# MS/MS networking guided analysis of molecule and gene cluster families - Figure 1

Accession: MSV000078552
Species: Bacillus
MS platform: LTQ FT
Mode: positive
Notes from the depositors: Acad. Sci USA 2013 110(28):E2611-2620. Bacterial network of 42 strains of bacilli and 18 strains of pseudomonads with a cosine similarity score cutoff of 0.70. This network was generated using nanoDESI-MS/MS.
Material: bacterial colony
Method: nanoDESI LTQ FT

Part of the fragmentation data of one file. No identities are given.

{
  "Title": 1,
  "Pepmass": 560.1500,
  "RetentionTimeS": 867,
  "msms": [[217.1698,3],[218.0757,3],[346.1369,3],[349.1243,3],[365.2391,100],[380.2147,7],[381.1371,6],[397.1763,5],[398.2105,3],[412.1805,7],[413.1204,10],[429.3431,3],[430.5171,3],[440.3438,10],[441.2895,3],[442.4873,4],[444.1817,3],[469.1666,3],[475.0900,5],[492.1579,3],[499.2547,6],[500.2746,11],[513.0952,4],[514.1329,8],[515.3246,4],[541.3064,12],[542.2363,15],[543.2324,14]]
}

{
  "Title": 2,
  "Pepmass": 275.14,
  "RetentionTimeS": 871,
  "msms": [[118.1290,5],[140.0574,2],[156.0471,92],[157.0508,100],[158.1364,53],[185.9906,16],[190.9258,3],[207.1442,2],[215.2756,5],[228.1009,5],[256.1421,13],[257.1441,7],[265.3070,5]]
}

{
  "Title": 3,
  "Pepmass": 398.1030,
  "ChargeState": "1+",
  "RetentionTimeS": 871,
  "msms": [[156.0430,10],[207.1639,11],[208.1832,10],[218.1294,19],[219.1897,27],[230.0831,28],[236.2862,13],[246.0786,12],[250.1474,11],[251.1370,26],[269.2499,16],[270.2365,14],[278.1891,13],[283.2278,10],[307.0994,12],[308.0429,12],[309.1548,15],[314.1332,33],[329.9034,29],[336.3102,15],[338.2025,41],[353.4292,36],[354.3346,10],[379.1660,46],[380.1775,69],[381.3336,48],[382.1143,100],[389.6507,13]]
}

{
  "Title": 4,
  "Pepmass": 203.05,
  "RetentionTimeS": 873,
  "msms": [[82.0881,6],[106.1126,3],[113.0839,3],[116.0954,9],[118.1448,11],[136.1765,7],[137.8347,3],[140.0437,2],[142.1628,100],[143.1178,12],[157.1872,7],[158.1471,19],[159.0572,3],[160.1592,2],[183.1305,5],[184.1430,9],[185.2155,15],[194.0155,2],[194.8693,4]]
}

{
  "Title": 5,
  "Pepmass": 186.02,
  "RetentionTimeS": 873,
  "msms": [[142.1234,35],[143.1613,2],[158.2004,14],[167.1869,31],[168.0928,100],[169.2039,33]]
}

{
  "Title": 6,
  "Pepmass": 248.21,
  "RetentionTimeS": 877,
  "msms": [[118.1288,100],[131.1711,42],[201.1080,6],[229.1958,4],[230.1917,11]]
}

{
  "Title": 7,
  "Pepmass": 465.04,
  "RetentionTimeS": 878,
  "msms": [[179.1026,5],[238.9869,40],[242.2266,6],[284.2442,5],[285.0606,17],[303.2190,22],[305.0765,6],[316.9880,8],[334.3003,6],[345.1353,6],[346.0668,5],[347.2973,12],[349.4204,7],[352.4220,6],[381.2922,18],[404.2704,6],[405.3129,13],[411.2796,7],[418.3983,15],[419.1083,100],[420.2697,10],[421.3736,11],[428.2034,5],[429.2997,6],[436.4446,5],[446.1950,47],[447.1841,58],[448.3301,10]]
}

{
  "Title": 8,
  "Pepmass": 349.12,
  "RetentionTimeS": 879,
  "msms": [[136.0828,51],[227.0282,8],[228.2022,16],[230.0757,14],[231.2136,50],[232.1174,10],[233.2769,8],[258.3208,13],[259.3263,14],[260.3275,9],[262.1361,9],[263.9012,18],[264.8831,11],[270.0779,10],[275.1619,11],[288.0965,19],[289.2152,14],[301.0346,18],[302.2216,10],[303.2063,13],[305.2596,9],[312.2414,13],[313.1187,11],[314.1407,10],[330.1019,100],[331.1661,75],[332.1977,52],[339.3717,25]]
}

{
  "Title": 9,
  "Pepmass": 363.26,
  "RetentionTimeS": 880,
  "msms": [[118.0520,33],[156.0026,23],[214.0986,15],[215.0192,8],[226.1388,19],[228.1176,10],[230.0861,15],[244.2077,14],[245.1113,46],[246.2503,100],[249.2372,9],[251.1424,9],[272.1469,60],[273.1324,22],[273.8956,10],[278.1348,11],[281.2202,83],[286.0945,17],[294.2167,9],[302.2239,12],[304.1475,66],[305.0215,15],[318.1710,16],[319.1949,11],[344.1669,72],[345.1488,29],[346.2227,27],[353.2450,32]]
}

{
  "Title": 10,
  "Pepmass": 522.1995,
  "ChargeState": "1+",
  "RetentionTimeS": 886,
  "msms": [[162.0826,24],[180.1061,100],[181.1117,63],[344.1607,9],[345.0977,4],[353.2037,9],[376.1966,5],[377.2485,12],[387.9199,4],[396.4669,5],[403.0266,8],[406.1601,5],[410.1766,5],[425.2750,4],[434.2696,9],[439.2361,8],[440.1183,8],[455.2199,4],[456.1229,6],[463.2295,5],[476.8865,6],[478.0652,6],[479.2960,6],[488.3218,5],[505.2621,22],[506.2540,24],[507.2830,16],[508.3119,5]]
}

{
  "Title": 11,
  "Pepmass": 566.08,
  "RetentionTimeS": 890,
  "msms": [[223.1949,19],[224.0949,100],[386.1235,12],[387.0969,6],[410.0529,6],[416.9593,6],[418.3442,9],[419.3236,8],[434.4672,7],[437.1263,6],[446.2083,15],[448.1808,6],[452.7078,8],[467.2191,6],[475.0514,7],[481.2693,10],[482.1147,12],[506.0834,11],[520.1093,7],[521.3943,9],[522.2902,8],[529.2340,7],[530.3071,7],[546.7282,8],[547.3633,33],[548.2440,37],[549.2900,18],[557.3415,8]]
}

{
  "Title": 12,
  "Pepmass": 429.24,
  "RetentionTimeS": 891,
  "msms": [[140.1537,24],[156.1443,16],[230.0618,13],[246.0769,19],[248.0734,17],[249.0386,30],[250.0306,23],[264.1508,13],[266.2282,13],[267.2052,14],[282.1197,13],[313.1257,16],[338.9883,16],[341.1910,18],[345.1200,22],[348.3356,20],[361.0260,12],[368.1469,20],[369.0283,15],[382.1847,12],[383.0759,20],[384.2008,24],[385.1991,15],[386.2192,17],[410.1927,78],[411.1849,100],[412.1407,38],[420.3236,13]]
}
